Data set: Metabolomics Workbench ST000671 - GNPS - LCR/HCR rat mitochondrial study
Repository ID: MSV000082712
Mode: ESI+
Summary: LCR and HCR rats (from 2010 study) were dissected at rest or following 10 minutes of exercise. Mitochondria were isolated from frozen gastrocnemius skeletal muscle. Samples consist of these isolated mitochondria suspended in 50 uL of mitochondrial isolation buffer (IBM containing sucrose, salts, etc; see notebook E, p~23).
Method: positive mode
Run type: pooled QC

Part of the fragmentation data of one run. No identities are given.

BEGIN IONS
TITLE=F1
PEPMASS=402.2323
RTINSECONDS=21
136.938 84
138.938 999
139.939 149
156.044 786
219.943 507
220.939 240
221.957 54
236.907 221
301.943 62
301.958 281
302.944 563
303.948 909
319.917 225
END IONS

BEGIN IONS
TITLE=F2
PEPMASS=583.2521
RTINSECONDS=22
136.945 237
138.937 473
220.938 176
222.989 252
238.919 313
286.804 286
288.796 172
297.127 466
302.943 571
310.853 656
318.922 694
320.921 999
387.019 399
402.917 271
424.942 209
482.928 743
484.920 670
501.113 303
END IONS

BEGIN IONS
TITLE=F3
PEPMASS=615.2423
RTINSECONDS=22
114.890 178
136.942 449
138.940 446
220.938 317
234.919 303
236.917 786
316.920 611
318.913 371
320.924 297
334.895 643
336.891 217
416.890 700
418.896 242
456.896 202
514.877 322
516.866 999
555.066 223
615.237 352
END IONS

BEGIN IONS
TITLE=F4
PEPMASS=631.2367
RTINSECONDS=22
136.944 287
138.934 225
218.941 225
234.919 434
236.919 230
238.912 88
292.878 261
294.876 98
302.947 133
334.893 630
336.893 192
432.876 317
434.870 119
450.807 728
530.833 263
532.842 999
571.030 137
631.237 144
END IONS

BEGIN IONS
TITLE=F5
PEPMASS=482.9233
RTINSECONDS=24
112.898 37
136.935 123
136.945 61
138.937 406
202.963 150
218.945 207
220.951 312
284.814 295
286.793 178
286.812 355
300.955 121
302.949 426
318.916 343
318.945 187
400.921 210
482.924 999
END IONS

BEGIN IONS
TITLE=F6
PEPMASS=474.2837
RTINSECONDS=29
88.077 44
88.114 301
387.173 41
474.279 999
END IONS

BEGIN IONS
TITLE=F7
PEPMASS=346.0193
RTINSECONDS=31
115.126 79
143.012 25
171.007 55
172.994 14
214.050 136
284.016 177
302.030 179
346.021 999
END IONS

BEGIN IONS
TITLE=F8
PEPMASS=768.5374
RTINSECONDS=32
376.260 999
393.287 495
751.508 105
768.539 192
END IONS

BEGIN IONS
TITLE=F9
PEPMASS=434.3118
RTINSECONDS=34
59.064 54
119.086 58
120.089 29
416.218 32
417.218 338
434.311 999
END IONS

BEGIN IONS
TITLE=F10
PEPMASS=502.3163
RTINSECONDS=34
88.075 78
88.115 155
119.085 21
415.200 92
415.229 13
502.318 999
END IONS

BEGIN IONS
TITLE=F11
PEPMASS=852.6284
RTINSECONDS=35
376.266 43
377.265 43
437.188 53
438.199 70
475.361 96
476.361 222
477.379 999
852.620 281
END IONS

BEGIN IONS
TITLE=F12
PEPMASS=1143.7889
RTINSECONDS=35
376.260 546
393.285 999
751.512 259
768.542 995
1143.793 322
END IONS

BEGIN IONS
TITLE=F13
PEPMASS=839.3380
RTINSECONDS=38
425.136 167
453.165 578
463.366 999
464.366 735
839.348 111
END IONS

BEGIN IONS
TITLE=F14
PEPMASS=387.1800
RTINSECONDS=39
105.070 610
121.071 42
326.974 278
387.185 999
END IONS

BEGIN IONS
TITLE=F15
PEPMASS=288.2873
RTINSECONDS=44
81.070 44
149.062 214
207.218 93
217.192 54
217.208 63
235.206 137
253.215 999
271.229 411
END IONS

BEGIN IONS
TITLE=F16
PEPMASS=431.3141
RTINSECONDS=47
311.190 170
377.287 47
395.298 446
413.290 98
431.320 999
END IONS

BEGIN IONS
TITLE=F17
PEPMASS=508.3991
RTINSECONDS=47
223.155 103
223.162 171
437.329 144
437.353 48
446.098 145
455.340 196
473.360 299
473.369 249
491.348 152
491.379 796
508.400 999
END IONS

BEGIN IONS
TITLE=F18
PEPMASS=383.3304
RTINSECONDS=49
180.974 53
256.965 63
263.126 64
322.986 423
339.010 217
383.335 999
END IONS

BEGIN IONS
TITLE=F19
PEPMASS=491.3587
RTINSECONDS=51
308.204 82
374.246 189
392.259 533
491.361 999
END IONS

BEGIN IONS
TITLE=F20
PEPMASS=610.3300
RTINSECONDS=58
100.116 95
119.087 53
511.228 509
610.325 999
END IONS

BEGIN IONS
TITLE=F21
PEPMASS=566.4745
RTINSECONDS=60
100.109 222
104.111 453
162.944 425
467.366 639
506.139 665
506.242 665
506.329 748
507.250 999
END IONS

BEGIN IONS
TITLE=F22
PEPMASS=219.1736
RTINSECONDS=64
98.976 999
158.996 290
159.032 388
219.175 171
END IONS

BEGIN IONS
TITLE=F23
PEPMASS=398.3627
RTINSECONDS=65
85.035 920
100.115 999
398.363 996
END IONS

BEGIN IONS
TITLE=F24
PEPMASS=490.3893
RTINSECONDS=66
431.206 477
473.345 999
END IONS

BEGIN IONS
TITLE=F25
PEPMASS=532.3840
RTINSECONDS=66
209.117 47
233.185 9
403.232 184
515.352 269
532.380 999
END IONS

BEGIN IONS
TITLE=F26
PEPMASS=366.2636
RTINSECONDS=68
88.076 103
88.112 999
279.081 46
366.261 593
END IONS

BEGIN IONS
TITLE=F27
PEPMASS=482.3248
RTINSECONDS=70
184.073 124
421.956 75
447.344 77
482.326 999
END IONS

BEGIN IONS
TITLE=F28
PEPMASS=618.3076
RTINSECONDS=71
104.109 357
306.241 383
455.194 93
502.263 196
558.284 999
559.165 965
END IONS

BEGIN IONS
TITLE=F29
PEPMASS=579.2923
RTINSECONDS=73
184.071 209
520.348 410
521.345 999
END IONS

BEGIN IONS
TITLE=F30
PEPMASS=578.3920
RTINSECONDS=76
104.107 33
184.072 141
502.335 57
520.340 999
578.395 145
END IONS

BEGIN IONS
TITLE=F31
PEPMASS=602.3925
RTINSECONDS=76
104.109 35
184.073 75
526.320 69
544.338 999
602.392 157
END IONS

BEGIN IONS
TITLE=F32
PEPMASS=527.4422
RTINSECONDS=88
59.063 221
184.067 18
467.167 85
527.446 999
END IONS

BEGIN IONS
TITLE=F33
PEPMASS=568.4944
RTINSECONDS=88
104.108 75
146.985 48
184.073 46
363.292 50
385.275 45
509.265 999
568.493 242
END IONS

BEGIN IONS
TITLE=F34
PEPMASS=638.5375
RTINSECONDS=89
83.087 13
100.118 91
184.081 48
459.253 15
478.252 107
496.333 52
518.337 16
534.285 338
534.313 32
578.323 67
578.379 82
580.358 51
638.532 999
END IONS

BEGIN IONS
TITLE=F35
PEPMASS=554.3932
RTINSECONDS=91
184.074 130
478.328 57
496.341 999
554.394 206
END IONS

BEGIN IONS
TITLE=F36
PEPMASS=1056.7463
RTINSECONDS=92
459.250 82
518.322 999
1056.749 493
END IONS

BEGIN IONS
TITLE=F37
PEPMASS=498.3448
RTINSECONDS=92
104.108 20
105.113 6
124.999 7
166.067 7
184.073 120
185.076 57
186.077 36
417.377 7
421.266 10
480.341 102
496.729 11
496.758 8
496.794 12
498.347 999
END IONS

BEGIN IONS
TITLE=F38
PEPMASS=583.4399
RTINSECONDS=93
184.071 129
478.330 101
496.338 999
496.364 215
583.438 486
END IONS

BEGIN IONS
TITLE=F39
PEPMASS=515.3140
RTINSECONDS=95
71.072 13
104.112 8
162.949 41
313.270 56
478.336 139
485.775 17
515.316 999
END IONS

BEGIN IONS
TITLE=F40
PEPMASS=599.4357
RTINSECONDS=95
104.104 324
104.112 46
498.354 101
599.439 999
END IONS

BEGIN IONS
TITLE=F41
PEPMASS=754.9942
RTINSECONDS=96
459.248 250
496.329 758
518.321 976
754.991 999
END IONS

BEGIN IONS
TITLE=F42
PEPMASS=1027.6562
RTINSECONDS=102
104.103 9
459.260 36
473.243 18
473.265 6
485.273 12
510.358 19
518.317 106
518.345 45
532.330 101
532.352 13
534.303 13
544.343 13
560.302 13
560.319 20
967.511 35
1013.633 27
1014.660 45
1027.670 999
END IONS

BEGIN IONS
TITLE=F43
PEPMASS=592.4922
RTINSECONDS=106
184.074 109
279.228 438
532.332 775
557.456 857
575.458 999
END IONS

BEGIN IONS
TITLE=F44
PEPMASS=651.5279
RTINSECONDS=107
59.065 49
651.535 999
END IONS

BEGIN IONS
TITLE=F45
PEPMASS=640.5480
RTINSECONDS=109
100.113 120
355.207 13
523.352 48
577.489 86
580.404 179
640.551 999
END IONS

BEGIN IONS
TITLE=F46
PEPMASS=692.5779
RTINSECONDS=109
100.108 17
100.116 50
104.104 22
184.076 9
262.081 25
339.288 8
383.173 17
403.349 18
485.267 19
552.321 217
552.829 10
593.496 11
632.309 11
632.403 17
632.438 50
692.585 999
END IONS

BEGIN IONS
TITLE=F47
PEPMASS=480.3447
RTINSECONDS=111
104.106 13
124.997 13
166.068 12
181.022 57
240.098 23
339.289 148
462.289 95
462.306 13
480.342 999
END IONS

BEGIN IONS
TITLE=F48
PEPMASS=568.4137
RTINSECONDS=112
184.072 113
492.343 35
509.272 33
510.357 999
568.412 135
END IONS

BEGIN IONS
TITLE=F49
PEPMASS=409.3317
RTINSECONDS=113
151.077 85
165.095 30
320.189 123
391.316 91
409.332 999
END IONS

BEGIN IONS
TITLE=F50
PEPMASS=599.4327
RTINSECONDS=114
319.195 971
512.383 46
539.349 36
599.434 999
END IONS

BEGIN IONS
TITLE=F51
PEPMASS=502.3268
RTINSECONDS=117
443.253 156
502.330 999
END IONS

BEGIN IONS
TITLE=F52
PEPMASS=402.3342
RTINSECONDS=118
55.056 101
100.110 136
100.119 544
402.339 999
END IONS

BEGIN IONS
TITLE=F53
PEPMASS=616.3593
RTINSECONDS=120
383.182 53
498.149 396
557.168 999
616.360 226
END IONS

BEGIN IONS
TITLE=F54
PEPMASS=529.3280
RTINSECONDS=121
104.108 54
529.331 999
END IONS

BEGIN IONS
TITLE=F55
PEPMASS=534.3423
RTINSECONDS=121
105.108 29
475.278 203
517.246 64
534.346 999
END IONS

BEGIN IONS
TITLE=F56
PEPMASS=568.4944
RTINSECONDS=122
184.073 267
492.347 128
510.356 999
END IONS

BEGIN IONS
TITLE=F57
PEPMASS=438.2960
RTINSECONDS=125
88.111 52
133.085 193
239.149 86
256.964 178
266.287 999
284.290 94
319.194 398
339.305 308
351.205 313
377.207 973
378.198 650
403.310 447
403.333 112
420.286 685
421.355 914
END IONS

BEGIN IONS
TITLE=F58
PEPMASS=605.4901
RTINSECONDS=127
59.061 57
184.080 11
483.177 18
485.302 54
492.349 73
545.240 77
545.277 38
545.297 38
547.359 77
605.486 999
END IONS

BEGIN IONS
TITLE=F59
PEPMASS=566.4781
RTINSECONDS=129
295.189 39
310.173 161
467.369 248
506.205 155
506.309 516
507.252 206
508.386 999
521.427 52
531.429 106
531.450 53
END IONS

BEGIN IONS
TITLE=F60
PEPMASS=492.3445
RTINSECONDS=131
71.081 19
363.186 107
433.281 93
475.297 33
475.385 106
492.345 999
END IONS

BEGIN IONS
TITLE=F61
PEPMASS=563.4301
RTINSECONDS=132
100.111 167
503.182 624
503.345 999
504.247 875
504.280 625
END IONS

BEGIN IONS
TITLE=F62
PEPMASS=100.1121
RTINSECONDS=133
53.049 30
55.058 999
83.087 701
100.114 878
END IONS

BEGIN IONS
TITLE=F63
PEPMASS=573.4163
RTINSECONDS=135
453.186 999
555.422 66
END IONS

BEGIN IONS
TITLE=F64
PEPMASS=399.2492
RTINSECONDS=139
199.076 65
256.959 157
256.981 65
338.969 999
END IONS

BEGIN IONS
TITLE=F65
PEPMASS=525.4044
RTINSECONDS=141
86.098 46
104.107 200
105.111 53
124.999 64
166.062 32
184.073 999
185.076 257
198.087 43
258.114 31
342.307 55
507.364 540
END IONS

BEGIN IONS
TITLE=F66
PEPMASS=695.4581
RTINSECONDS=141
100.115 252
384.191 62
554.343 999
554.830 222
580.520 227
695.466 746
END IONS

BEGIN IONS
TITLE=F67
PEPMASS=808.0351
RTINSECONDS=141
104.109 33
546.349 999
808.030 450
END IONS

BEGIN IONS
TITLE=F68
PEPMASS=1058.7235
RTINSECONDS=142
524.358 12
524.382 24
546.363 55
547.375 12
627.471 27
1047.715 86
1047.759 29
1047.784 29
1058.717 999
END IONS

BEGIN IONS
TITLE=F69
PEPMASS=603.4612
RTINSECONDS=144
321.210 999
603.467 979
END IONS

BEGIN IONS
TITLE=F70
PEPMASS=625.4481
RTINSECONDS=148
104.109 29
323.243 10
343.198 26
506.374 38
524.367 83
524.388 19
525.378 46
566.241 7
625.447 999
END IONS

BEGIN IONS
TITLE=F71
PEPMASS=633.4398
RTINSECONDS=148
59.063 13
353.193 107
633.443 999
END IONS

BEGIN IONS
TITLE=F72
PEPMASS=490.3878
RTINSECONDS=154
83.090 55
100.113 325
391.277 119
490.394 999
END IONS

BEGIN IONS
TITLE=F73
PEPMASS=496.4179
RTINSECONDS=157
104.112 83
184.075 557
283.178 227
461.392 139
478.344 189
479.378 47
496.421 999
END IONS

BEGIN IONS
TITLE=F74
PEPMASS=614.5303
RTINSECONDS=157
135.120 57
245.224 76
263.236 388
281.249 999
299.270 84
316.263 144
317.267 931
317.288 72
405.376 41
533.497 75
561.484 461
579.482 293
579.507 838
596.420 119
597.372 119
597.499 773
597.522 406
614.529 362
END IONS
